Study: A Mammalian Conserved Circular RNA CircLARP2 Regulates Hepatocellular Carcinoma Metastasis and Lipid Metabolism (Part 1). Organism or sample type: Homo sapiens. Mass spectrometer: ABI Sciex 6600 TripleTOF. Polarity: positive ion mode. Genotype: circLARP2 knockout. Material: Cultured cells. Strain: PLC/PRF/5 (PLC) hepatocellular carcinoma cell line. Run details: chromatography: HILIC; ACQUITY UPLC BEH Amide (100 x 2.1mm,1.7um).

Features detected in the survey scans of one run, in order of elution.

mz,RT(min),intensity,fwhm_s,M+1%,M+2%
702.5343,1.95,3.7e6,11,-,-
454.2917,1.96,3.1e6,7,21,-
279.1583,1.98,3.7e6,8,20,-
560.3099,1.98,1.9e6,8,-,-
485.2636,1.98,1.8e6,5,-,-
544.3361,1.99,1.9e7,8,28,5
346.3308,1.99,3.1e6,7,23,-
422.2888,1.99,2.4e6,6,-,-
339.2886,1.99,2.4e6,16,27,-
399.3935,1.99,2.1e6,8,-,-
504.3432,1.99,1.9e6,8,22,-
606.3064,1.99,1.7e6,9,33,-
450.3203,2.01,2.0e7,7,27,-
434.3383,2.01,8.6e6,11,22,4
336.3252,2.01,6.3e6,8,30,-
376.3177,2.01,5.2e6,8,19,-
427.2445,2.01,5.1e6,7,25,-
312.3252,2.01,4.4e6,10,20,-
658.5081,2.01,4.2e6,9,47,10
411.3571,2.01,3.2e6,8,34,-
354.1990,2.01,3.0e6,7,22,-
270.3148,2.01,2.8e6,7,-,-
503.3406,2.01,2.1e6,6,-,-
256.2992,2.01,2.0e6,6,-,-
363.0975,2.01,1.7e6,7,24,-
319.2987,2.01,1.6e6,9,-,-
242.2836,2.01,1.5e6,7,-,-
614.4822,2.06,5.2e6,9,42,9
374.3021,2.06,2.6e6,8,24,-
478.3516,2.06,1.6e6,8,35,-
480.3080,2.07,1.2e7,8,25,4
414.3566,2.07,3.1e6,12,29,-
335.2937,2.07,1.6e6,10,36,-
352.3202,2.08,4.6e6,9,28,-
510.3547,2.08,3.1e6,15,25,-
360.3616,2.10,2.6e7,8,27,4
570.4565,2.10,5.2e6,8,36,-
502.3264,2.10,2.6e6,7,-,-
502.2898,2.10,2.6e6,10,22,-
548.3703,2.10,2.0e6,14,29,-
529.3562,2.12,1.8e7,9,29,-
526.4304,2.12,4.6e6,11,29,6
408.2928,2.12,3.4e6,10,25,-
497.1937,2.12,2.4e6,7,-,-
496.1868,2.12,1.7e6,9,-,-
389.2678,2.19,6.8e6,12,30,3
414.2565,2.19,1.9e6,8,22,-
482.4041,2.20,3.1e6,7,31,6
398.2617,2.20,2.4e6,8,27,-
328.3204,2.20,2.0e6,8,23,-
506.3598,2.22,9.7e6,8,28,-
482.3602,2.22,7.0e6,7,26,6
438.2971,2.23,2.4e7,8,23,4
263.2365,2.23,8.4e6,7,18,2
364.2151,2.23,6.4e6,7,20,2
460.2792,2.23,3.9e6,8,21,-
245.2260,2.23,3.2e6,7,18,-
482.2613,2.23,2.8e6,8,26,-
559.5188,2.23,2.7e6,5,46,10
302.2448,2.25,9.4e6,7,20,3
508.3758,2.30,4.5e6,9,32,6
464.3131,2.34,6.0e6,8,25,3
446.4197,2.41,5.6e6,9,29,5
309.3257,2.41,4.7e6,10,-,-
430.2337,2.41,3.4e6,9,25,7
226.1460,2.41,3.3e6,9,15,-
534.4510,2.41,3.1e6,8,37,6
428.2181,2.41,2.8e6,9,-,-
429.2257,2.41,2.8e6,9,-,-
628.4982,2.41,1.6e6,13,37,9
211.1226,2.41,1.6e6,9,14,-
424.3751,2.48,3.5e6,8,27,-
354.3360,2.48,3.2e6,9,24,-
584.4721,2.50,2.2e6,8,36,9
312.3617,2.51,3.4e6,9,23,-
435.3937,2.51,2.2e6,9,25,-
415.0416,2.59,1.3e7,7,16,60
387.2667,2.61,6.7e6,9,22,-
737.4543,2.61,2.3e6,9,46,12
428.3726,2.63,4.7e6,11,28,4
330.2455,2.63,2.3e6,11,21,6
524.3703,2.70,2.2e7,10,30,5
546.3523,2.70,2.8e6,5,31,5
427.3023,2.70,2.8e6,4,28,-
326.3048,2.70,2.1e6,7,23,-
454.3884,2.70,1.8e6,11,-,-
376.3180,2.75,6.1e6,7,26,3
314.3412,2.75,3.2e6,10,22,-
489.2605,2.75,2.6e6,8,33,6
381.2418,2.75,2.6e6,8,16,-
413.2823,2.75,2.1e6,10,26,-
550.3860,2.77,6.5e6,12,32,6
297.2895,2.77,4.3e6,8,19,-
511.5192,2.77,1.7e6,6,40,-
436.3545,2.80,2.6e6,15,28,-
298.3464,2.82,2.9e6,7,21,-
482.3236,2.84,6.7e6,10,27,5
504.3052,2.85,1.8e6,8,28,-
647.5022,2.92,1.5e7,7,41,8
366.2309,2.92,1.1e7,9,20,-
407.2572,2.92,1.1e7,9,25,-
426.2881,2.92,4.1e6,7,25,-
723.1589,2.92,2.5e6,4,105,-
637.4737,2.92,2.2e6,6,47,30
928.7736,2.92,2.1e6,6,58,-
508.3402,2.92,1.8e6,8,27,-
265.2521,2.94,1.3e7,9,-,-
247.2415,2.94,6.9e6,9,17,-
582.5234,2.94,5.8e6,6,86,-
270.3149,2.94,3.7e6,9,20,-
441.8879,2.94,3.3e6,4,64,-
361.2518,2.94,1.8e6,5,22,-
212.2004,2.94,1.8e6,9,-,-
282.2214,2.96,2.0e6,9,21,-
284.2853,2.99,5.6e6,8,-,-
266.2554,2.99,2.5e6,8,11,-
585.5317,2.99,2.0e6,4,42,-
226.2160,2.99,2.0e6,8,18,-
389.3963,3.01,1.4e7,8,14,-
353.2657,3.01,5.1e6,8,17,-
696.5071,3.03,1.8e6,6,42,-
313.2731,3.03,1.6e6,14,-,-
415.2357,3.04,2.2e6,6,14,-
397.2917,3.06,1.4e7,8,25,3
431.3835,3.07,2.1e7,8,28,3
508.3754,3.07,1.6e7,9,29,5
408.3077,3.07,1.2e7,7,23,4
228.1954,3.07,9.7e6,9,12,-
250.1773,3.07,6.6e6,5,14,-
266.1722,3.07,4.0e6,5,15,-
226.1797,3.07,3.6e6,9,13,-
424.2815,3.07,3.2e6,8,21,-
362.3022,3.07,2.7e6,5,23,-
406.2921,3.07,2.1e6,5,22,-
209.1533,3.07,2.1e6,9,11,-
271.2262,3.07,1.6e6,9,18,-
510.3919,3.23,2.2e6,12,30,6
411.3075,3.30,2.2e7,10,25,3
466.3288,3.32,8.5e6,9,24,4
488.3108,3.32,1.5e6,9,24,-
250.1774,3.39,2.3e6,9,17,-
431.3836,3.41,1.7e7,9,27,4
228.1955,3.41,7.3e6,9,13,-
244.1904,3.41,2.8e6,8,14,-
408.3078,3.41,2.3e6,9,27,4
226.1797,3.41,2.0e6,9,14,-
437.3232,3.44,1.8e6,11,29,-
391.3412,3.48,2.1e6,10,27,-
436.3991,3.50,2.1e6,9,-,-
439.3392,3.60,2.0e6,12,27,5
398.4353,3.67,1.7e6,10,26,4
328.3206,3.78,1.8e6,7,18,-
339.2868,3.98,2.7e6,9,21,-
284.2942,4.14,1.2e7,10,19,2
365.3021,4.14,1.7e6,11,21,-
310.3098,4.30,5.8e6,7,20,2
332.2918,4.30,2.8e6,7,21,-
651.4028,4.30,1.8e6,9,37,12
558.4359,4.51,1.1e7,11,40,10
381.2968,4.51,5.7e6,10,21,3
443.2674,4.53,1.7e6,10,27,-
425.3228,4.57,6.7e6,6,26,4
536.4066,4.57,2.5e6,14,29,-
485.5031,4.59,3.9e6,12,33,-
358.3073,4.59,1.6e6,6,32,-
492.4037,4.62,3.5e6,14,-,-
423.3360,4.62,1.6e6,10,-,-
336.3253,4.64,2.5e6,7,20,-
209.0803,4.67,9.2e6,9,-,-
279.1584,4.67,5.4e6,10,17,-
543.2230,4.67,4.3e6,10,37,-
516.2624,4.69,2.5e6,9,-,-
865.5116,4.69,2.0e6,6,57,-
611.2102,4.69,2.0e6,8,26,-
301.1403,4.69,1.7e6,10,-,-
798.5858,4.69,1.6e6,6,53,-
535.2928,4.69,1.5e6,10,-,-
478.3882,4.71,2.1e6,14,47,-
464.3725,4.74,4.8e6,14,34,-
456.4402,4.79,1.3e7,10,30,4
288.9214,4.79,3.0e6,188,-,-
449.3520,4.88,3.1e6,10,37,5
494.3599,4.97,4.1e6,11,-,-
441.3545,5.22,3.0e6,11,29,5
539.0731,5.27,2.6e6,10,36,64
471.1045,5.34,1.4e7,10,23,59
473.3173,5.40,8.8e6,9,30,6
518.3751,5.40,3.9e6,8,34,8
417.2545,5.40,1.9e6,9,25,-
471.1047,5.67,1.8e6,10,26,60
573.8993,5.77,3.1e6,4,-,-
367.3177,5.97,1.5e6,9,23,-
606.4484,5.99,2.3e6,15,39,7
660.4248,6.06,3.7e6,9,48,11
615.3668,6.08,2.3e6,12,45,10
312.3253,6.15,2.8e6,7,26,-
697.6564,6.20,5.1e6,9,51,11
321.3145,6.21,2.1e7,7,22,3
303.3038,6.21,5.4e6,7,22,-
422.2929,6.21,4.3e6,9,23,-
759.6269,6.21,4.0e6,7,41,15
463.3196,6.21,2.9e6,9,33,-
482.3509,6.21,1.7e6,9,21,-
268.2629,6.23,2.4e6,8,21,-
254.2471,6.23,2.0e6,7,-,-
490.2806,6.23,1.9e6,9,29,-
647.5107,6.25,3.0e6,9,40,-
355.3674,6.25,1.8e6,6,-,-
528.4977,6.32,1.8e6,10,-,-
586.4672,6.41,2.9e6,9,45,11
513.5347,6.48,2.1e6,10,36,8
360.3229,6.52,1.6e6,8,21,-
673.5267,6.55,3.3e6,8,41,12
484.4716,6.57,2.1e7,8,32,6
934.6387,6.59,2.9e6,9,60,22
939.5939,6.60,2.7e6,9,64,21
962.6698,6.62,4.1e6,7,69,23
955.5679,6.62,3.8e6,9,60,22
484.4719,6.80,1.4e7,5,34,5
344.2943,6.80,5.3e6,7,23,2
676.4903,6.80,2.3e6,10,41,8
615.3669,7.05,1.9e6,31,45,11
661.5267,7.06,3.5e6,9,40,10
776.5784,7.14,8.3e6,9,47,13
719.5683,7.21,2.5e6,11,46,11
752.5208,7.31,4.7e6,10,51,13
1372.7931,7.33,1.8e6,7,77,28
691.5373,7.38,1.7e6,9,41,10
556.5288,7.47,7.9e6,7,38,7
512.4664,7.47,1.6e6,12,32,-
623.5021,7.51,2.3e6,10,45,13
662.5102,7.52,1.6e6,13,-,-
608.4635,7.59,6.5e6,9,36,8
634.4791,7.59,2.7e6,12,-,-
739.5342,7.59,1.8e6,8,47,-
1356.7976,7.61,1.9e7,7,78,34
1378.7794,7.61,1.3e7,7,74,32
717.5523,7.61,1.1e7,6,43,10
1373.8240,7.61,2.7e6,7,73,-
1338.7873,7.61,2.4e6,7,96,39
1401.8559,7.61,2.3e6,7,71,38
1400.7605,7.61,2.1e6,8,74,30
712.5253,7.61,1.8e6,9,49,-
1394.7479,7.61,1.7e6,7,77,34
690.5052,7.61,1.6e6,18,46,12
339.2886,7.63,4.5e6,23,22,-
750.5616,7.66,3.2e6,9,45,12
878.5671,7.72,3.3e6,10,54,20
843.5128,7.72,2.1e6,16,53,-
1085.6685,7.72,1.6e6,9,58,27
1175.6992,7.74,2.7e6,6,68,-
520.5076,7.74,2.4e6,16,35,-
385.2726,7.74,2.2e6,14,31,-
429.3716,7.74,2.0e6,7,40,-
1153.7174,7.75,4.1e6,7,66,25
702.5019,7.77,4.7e6,21,45,13
803.5202,7.77,2.9e6,7,32,-
821.5297,7.77,2.2e6,7,-,-
785.5099,7.77,1.6e6,9,62,-
556.5286,7.79,2.2e7,7,36,6
713.4973,7.79,5.9e6,9,53,24
638.4503,7.79,3.9e6,8,41,-
765.5105,7.79,3.8e6,9,34,-
578.5104,7.79,1.7e6,6,-,-
1372.0596,7.81,4.5e6,6,86,37
736.4897,7.81,2.1e6,8,61,-
694.5157,7.81,1.9e6,6,94,-
1350.0772,7.82,3.9e6,6,73,39
657.5315,7.82,2.5e6,7,48,-
340.3566,7.84,1.0e7,5,29,-
366.3721,7.84,8.2e6,5,21,-
722.5326,7.84,2.7e6,9,-,-
759.4941,7.84,2.4e6,9,64,-
800.5180,7.86,6.6e6,8,50,17
776.5768,7.86,3.5e6,7,54,-
311.2573,7.86,2.3e6,9,-,-
623.5017,7.87,4.2e6,6,44,-
856.5733,7.89,3.0e6,6,56,-
834.5918,7.89,2.8e6,8,60,-
492.4765,7.89,1.9e6,8,44,-
541.5658,7.89,1.7e6,7,40,-
775.5954,7.89,1.6e6,9,-,-
816.5819,7.89,1.6e6,7,-,-
716.4609,7.92,6.0e6,7,39,13
768.4745,7.92,5.2e6,8,44,-
641.4141,7.92,1.6e6,7,40,-
1377.9850,7.94,3.3e6,7,74,-
690.5044,7.94,2.6e6,8,44,-
762.4572,7.94,1.6e6,6,36,-
1356.0028,7.96,3.8e6,7,85,43
750.5637,7.96,3.5e6,8,47,-
824.5782,7.97,2.7e6,8,49,19
1401.0375,7.99,4.1e6,6,60,30
854.5668,8.01,5.8e6,7,62,-
748.5469,8.01,5.0e6,10,51,-
766.5360,8.01,5.0e6,7,53,16
1379.0598,8.01,4.3e6,5,83,32
791.5255,8.01,3.1e6,9,40,-
650.5167,8.01,2.3e6,14,-,-
1527.0881,8.01,2.2e6,4,75,-
739.5129,8.02,6.9e6,8,44,18
1424.0899,8.02,6.9e6,5,96,58
826.5344,8.02,6.8e6,13,48,15
1402.1158,8.02,5.5e6,4,118,48
664.4663,8.02,3.8e6,7,43,-
1505.1070,8.02,2.4e6,4,75,-
720.5303,8.02,2.1e6,6,90,-
683.5467,8.04,3.0e6,7,53,-
649.5178,8.04,2.9e6,10,-,-
785.5088,8.04,2.5e6,8,62,-
1405.0719,8.06,5.6e6,7,96,39
1427.0533,8.07,4.9e6,7,90,71
269.2105,8.07,1.8e6,233,-,-
808.5112,8.09,4.6e6,10,63,-
623.5016,8.09,2.1e6,9,-,-
1408.0336,8.11,1.3e7,7,100,43
742.4760,8.11,1.2e7,8,46,-
794.4897,8.11,1.1e7,5,41,-
1430.0140,8.11,1.0e7,4,92,37
882.5882,8.11,4.9e6,4,53,-
880.5849,8.11,4.3e6,9,58,-
788.4731,8.11,4.2e6,4,33,-
667.4287,8.11,4.0e6,4,-,-
283.2625,8.11,3.9e6,5,-,-
719.5693,8.11,3.8e6,7,32,-
860.6074,8.11,3.4e6,6,47,-
256.2628,8.11,2.9e6,10,-,-
518.4918,8.11,2.4e6,9,-,-
717.5241,8.11,2.4e6,10,-,-
856.4608,8.11,2.2e6,7,-,-
1358.8136,8.11,2.1e6,8,73,-
850.5943,8.11,1.9e6,10,-,-
660.4949,8.11,1.7e6,5,-,-
301.8271,8.14,3.2e6,10,-,-
1216.0156,8.14,2.4e6,7,88,-
834.5264,8.17,8.4e6,11,60,23
736.4909,8.17,2.5e6,10,49,-
881.5133,8.19,6.8e6,7,50,-
859.5315,8.19,6.4e6,7,50,14
876.5581,8.19,6.3e6,7,55,19
776.5186,8.19,5.3e6,8,49,-
337.2729,8.19,1.7e6,23,-,-
903.4953,8.19,1.6e6,6,69,-
575.5022,8.20,1.9e7,8,41,10
904.5837,8.20,4.1e6,14,54,-
857.5125,8.20,2.9e6,8,40,-
760.5442,8.22,2.7e6,6,44,-
738.5629,8.25,1.3e7,7,48,10
852.5541,8.25,2.5e6,17,-,-
728.5208,8.28,2.4e7,8,50,-
1434.0497,8.28,6.7e6,8,90,45
734.5704,8.28,6.6e6,7,56,15
923.4965,8.28,2.4e6,9,63,-
902.5729,8.29,2.4e7,9,67,-
885.5466,8.29,2.0e7,9,57,21
930.6039,8.29,9.6e6,9,57,-
734.4950,8.29,8.6e6,16,42,-
490.4611,8.29,2.5e6,6,-,-
752.5781,8.29,2.0e6,8,70,-
1460.0659,8.31,7.3e6,15,89,41
339.2887,8.31,5.1e6,13,19,-
322.2521,8.31,2.6e6,7,-,-
393.3379,8.31,2.6e6,6,-,-
1615.0751,8.31,1.8e6,10,103,-
1278.8858,8.31,1.5e6,4,-,-
907.5289,8.32,1.2e7,9,55,15
538.5182,8.32,8.5e6,7,28,-
301.8328,8.32,2.4e6,8,-,-
1485.0668,8.32,1.5e6,11,-,-
830.5672,8.34,2.3e7,16,57,17
549.4866,8.34,6.5e6,16,-,-
621.4864,8.34,6.3e6,6,45,-
492.4764,8.34,3.6e6,7,38,-
699.5397,8.34,3.4e6,8,42,-
929.5101,8.34,2.2e6,11,-,-
594.4841,8.34,1.8e6,6,38,-
932.6109,8.34,1.7e6,9,-,-
812.5204,8.34,1.7e6,5,-,-
762.5052,8.35,2.4e7,7,51,18
654.5285,8.35,6.2e6,6,56,-
672.5400,8.35,3.7e6,6,42,-
764.5557,8.35,3.5e6,5,44,-
1511.0875,8.35,2.6e6,9,-,-
716.5201,8.37,4.6e6,9,48,-
714.5025,8.37,2.1e6,8,50,-
774.5645,8.37,1.8e6,13,50,-
762.5419,8.38,5.9e6,7,37,-
708.5540,8.38,2.9e6,12,-,-
550.4897,8.38,2.4e6,16,30,-
784.5148,8.41,2.3e6,9,53,-
768.4922,8.43,5.9e6,10,43,-
820.5050,8.43,3.7e6,8,41,-
1482.0452,8.44,1.8e6,9,109,-
809.5777,8.46,3.7e6,11,-,-
662.4739,8.46,3.5e6,6,33,-
786.4769,8.46,2.8e6,6,50,50
521.4556,8.46,2.1e6,8,38,-
810.5264,8.47,3.3e6,11,45,-
814.5059,8.47,2.8e6,5,73,-
587.5022,8.47,1.9e6,6,57,-
